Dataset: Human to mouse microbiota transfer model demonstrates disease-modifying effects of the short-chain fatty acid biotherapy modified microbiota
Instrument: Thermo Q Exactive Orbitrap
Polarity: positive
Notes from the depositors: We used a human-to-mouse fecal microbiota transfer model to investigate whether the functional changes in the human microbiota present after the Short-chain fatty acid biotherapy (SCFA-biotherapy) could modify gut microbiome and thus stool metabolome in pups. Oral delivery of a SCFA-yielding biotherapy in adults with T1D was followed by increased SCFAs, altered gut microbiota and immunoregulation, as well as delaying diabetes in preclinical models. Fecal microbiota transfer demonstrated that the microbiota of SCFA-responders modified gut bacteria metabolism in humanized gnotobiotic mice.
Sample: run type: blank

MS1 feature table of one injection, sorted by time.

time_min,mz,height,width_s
18.81,398.804,1.1e5,20
18.81,380.820,9.8e4,38
18.81,128.107,9.2e4,23
18.84,202.998,3.7e5,40
18.84,128.144,3.4e5,59
18.84,221.008,1.8e5,30
18.84,340.424,8.5e4,7
18.86,233.915,1.1e5,108
18.89,239.923,2.6e5,68
18.89,270.885,1.7e5,84
18.89,341.861,1.6e5,33
18.91,340.329,1.3e5,14
18.92,284.222,9.8e4,69
18.92,446.791,9.6e4,21
18.92,201.132,8.4e4,10
18.94,227.152,1.3e5,8
18.97,338.836,8.4e4,44
18.99,204.914,3.5e5,87
19.00,340.204,1.6e5,27
19.00,122.547,1.2e5,15
19.00,227.199,1.2e5,92
19.02,234.186,1.3e5,162
19.05,212.068,1.1e5,13
19.05,332.258,9.6e4,10
19.05,238.192,8.6e4,41
19.07,257.921,9.7e4,89
19.08,339.870,1.1e5,87
19.08,226.181,8.6e4,129
19.10,238.889,2.9e5,85
19.12,239.150,9.7e4,122
19.13,252.159,9.2e4,18
19.15,322.858,8.4e4,17
19.16,340.316,1.9e5,13
19.18,277.731,1.5e5,62
19.18,288.883,1.4e5,61
19.18,307.213,1.2e5,18
19.20,213.124,9.5e4,50
19.20,243.171,8.7e4,12
19.21,100.039,1.4e5,154
19.23,210.113,9.1e4,75
19.24,157.170,8.8e4,53
19.26,328.875,9.5e4,25
19.26,340.094,8.8e4,67
19.26,226.192,8.8e4,67
19.28,320.219,8.4e4,21
19.29,453.278,1.4e5,36
19.29,401.248,8.5e4,13
19.31,340.327,2.0e5,8
19.31,162.126,1.4e5,8
19.32,227.152,1.0e5,16
19.34,147.085,9.3e4,57
19.36,100.112,2.2e5,155
19.36,340.204,2.1e5,24
19.36,341.219,9.0e4,55
19.36,228.123,8.6e4,73
19.37,199.130,1.1e5,50
19.37,321.095,8.4e4,23
19.39,240.133,9.3e4,43
19.40,302.900,1.1e5,9
19.40,227.140,9.2e4,7
19.40,428.823,8.9e4,64
19.44,155.118,1.3e5,175
19.44,129.103,1.0e5,222
19.44,158.634,8.9e4,11
19.45,100.076,3.9e5,703
19.45,125.071,8.4e4,14
19.47,342.266,1.8e5,33
19.47,476.797,1.1e5,8
19.47,292.172,8.8e4,12
19.48,453.292,1.1e5,24
19.48,410.825,1.1e5,103
19.48,293.181,9.6e4,33
19.48,313.176,9.1e4,28
19.48,256.154,8.6e4,10
19.48,332.259,8.6e4,10
19.48,682.520,8.5e4,39
19.50,203.956,1.8e5,86
19.50,453.410,1.5e5,178
19.50,252.916,8.6e4,30
19.52,202.109,1.9e5,58
19.52,372.250,1.5e5,89
19.52,227.152,9.0e4,5
19.53,340.294,2.8e5,17
19.53,94.045,2.6e5,8
19.53,102.034,2.2e5,4
19.53,86.097,1.0e5,162
19.53,240.998,1.0e5,37
19.55,212.112,1.6e5,24
19.55,328.876,9.5e4,37
19.56,318.203,9.8e4,27
19.58,123.007,8.6e4,35
19.60,299.713,8.4e4,14
19.61,308.886,1.7e5,81
19.63,462.351,2.0e5,18
19.63,186.076,1.3e5,45
19.63,302.899,8.6e4,5
19.63,358.880,8.5e4,8
19.65,340.424,1.0e5,13
19.65,204.088,9.9e4,59
19.68,340.204,2.1e5,21
19.68,212.068,1.5e5,49
19.69,268.894,4.2e5,128
19.69,340.226,3.3e5,90
19.69,355.223,2.0e5,116
19.69,228.123,1.0e5,92
19.69,613.417,9.5e4,20
19.71,213.171,9.6e4,10
19.71,285.124,9.5e4,23
19.71,240.144,9.1e4,30
19.71,284.198,8.5e4,38
19.73,320.219,9.4e4,17
19.74,340.719,1.3e5,13
19.74,218.113,9.1e4,9
19.74,318.901,8.5e4,40
19.76,349.767,2.6e5,76
19.76,317.173,1.1e5,68
19.76,252.917,8.9e4,13
19.77,226.937,2.3e5,122
19.77,374.857,9.5e4,67
19.79,132.066,1.2e5,123
19.79,368.842,8.7e4,63
19.81,166.051,2.0e5,14
19.81,224.176,1.8e5,144
19.81,352.253,1.4e5,43
19.81,124.004,1.3e5,113
19.81,125.071,9.7e4,15
19.82,348.257,1.2e5,33
19.82,95.061,1.2e5,71
19.82,292.172,9.3e4,11
19.84,302.900,9.1e4,21
19.85,218.896,1.7e5,78
19.85,120.066,1.2e5,83
19.85,182.154,9.8e4,11
19.85,300.905,9.1e4,37
19.87,293.181,1.0e5,15
19.89,340.294,2.0e5,13
19.89,234.918,1.7e5,79
19.89,302.566,1.5e5,24
19.89,147.163,1.0e5,193
19.90,212.129,2.4e5,22
19.90,307.213,1.2e5,32
19.90,142.123,1.1e5,123
19.90,340.096,1.0e5,23
19.92,265.177,1.7e5,62
19.92,195.066,9.5e4,22
19.93,359.735,8.8e4,40
19.93,147.085,8.6e4,12
19.95,299.713,8.7e4,13
19.97,189.180,2.1e5,87
19.97,203.107,1.3e5,27
19.98,340.317,2.5e5,20
19.98,212.123,1.6e5,21
19.98,234.134,1.5e5,170
19.98,169.134,1.1e5,49
20.00,213.123,1.1e5,9
20.01,120.972,4.1e5,349
20.01,88.076,1.8e5,55
20.01,340.805,1.2e5,10
20.01,234.186,9.4e4,13
20.03,302.869,2.0e5,37
20.05,162.126,1.5e5,45
20.05,340.718,1.3e5,8
20.05,462.851,8.5e4,9
20.06,292.909,1.7e5,117
20.06,332.259,1.0e5,13
20.08,392.856,8.7e4,64
20.09,260.912,2.5e5,311
20.09,227.153,9.0e4,16
20.11,212.056,1.0e5,9
20.13,180.940,8.9e4,36
20.14,136.950,2.1e5,489
20.16,340.192,2.7e5,17
20.16,212.062,2.2e5,17
20.16,340.315,1.7e5,6
20.16,159.169,1.1e5,137
20.16,244.935,9.4e4,92
20.16,682.520,9.3e4,11
20.16,296.919,9.1e4,17
20.16,357.283,8.7e4,21
20.17,181.109,1.5e5,61
20.17,202.192,1.4e5,142
20.17,266.124,1.1e5,86
20.17,204.098,8.7e4,9
20.19,340.303,3.2e5,171
20.19,239.106,2.0e5,117
20.19,340.294,2.0e5,27
20.19,134.081,1.2e5,70
20.19,304.902,1.0e5,53
20.21,89.107,3.5e5,259
20.21,290.208,2.6e5,178
20.21,115.123,2.3e5,107
20.22,413.288,3.0e5,95
20.22,348.257,1.1e5,25
20.22,250.189,1.0e5,153
20.22,168.125,1.0e5,76
20.24,340.204,1.7e5,21
20.24,212.068,1.3e5,22
20.24,239.150,9.1e4,114
20.25,340.326,1.9e5,12
20.27,151.626,1.9e5,27
